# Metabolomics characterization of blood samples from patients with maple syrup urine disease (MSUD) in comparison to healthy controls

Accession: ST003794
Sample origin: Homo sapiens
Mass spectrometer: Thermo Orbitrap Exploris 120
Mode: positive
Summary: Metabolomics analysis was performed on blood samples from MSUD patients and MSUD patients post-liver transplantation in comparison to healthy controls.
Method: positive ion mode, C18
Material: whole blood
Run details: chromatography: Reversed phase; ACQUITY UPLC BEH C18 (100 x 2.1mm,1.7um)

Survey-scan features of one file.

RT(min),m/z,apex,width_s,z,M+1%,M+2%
6.46,316.230,2.2e6,4,-,-,-
6.46,131.086,2.0e6,9,-,-,-
6.46,283.274,2.0e6,4,-,-,-
6.46,733.555,1.9e6,16,-,-,-
6.46,123.081,1.7e6,5,-,-,-
6.46,401.152,1.5e6,3,-,-,-
6.46,419.244,1.4e6,4,-,-,-
6.46,824.555,1.3e6,5,-,-,-
6.46,746.604,1.2e6,12,-,-,-
6.46,269.201,1.1e6,6,-,-,-
6.47,479.334,8.1e6,6,1,28,-
6.47,495.328,4.5e6,7,-,-,-
6.47,302.245,4.2e6,5,-,-,-
6.47,439.341,3.5e6,4,1,40,-
6.47,203.179,2.2e6,4,-,-,-
6.47,589.565,1.6e6,4,-,-,-
6.47,215.125,1.5e6,11,-,-,-
6.47,493.294,1.4e6,3,-,-,-
6.47,495.309,1.3e6,7,-,-,-
6.47,230.248,9.8e5,3,-,-,-
6.48,477.318,4.7e6,5,1,41,-
6.48,482.261,3.5e6,2,-,-,-
6.48,534.295,3.0e6,4,-,-,-
6.48,393.297,3.0e6,4,-,-,-
6.48,340.293,1.7e6,5,-,-,-
6.48,356.352,1.7e6,2,-,-,-
6.48,106.065,1.7e6,3,-,-,-
6.48,349.183,1.5e6,15,-,-,-
6.48,384.207,1.4e6,2,-,-,-
6.48,84.508,1.1e6,4,-,-,-
6.49,460.280,1.4e7,3,1,23,-
6.49,518.321,1.1e7,3,1,33,-
6.49,342.300,9.1e6,3,-,-,-
6.49,383.276,4.5e6,5,-,-,-
6.49,179.104,4.4e6,3,-,-,-
6.49,476.254,3.4e6,4,-,-,-
6.49,556.529,3.0e6,6,-,-,-
6.49,338.341,3.0e6,15,-,-,-
6.49,398.282,2.0e6,22,-,-,-
6.49,435.394,1.9e6,4,-,-,-
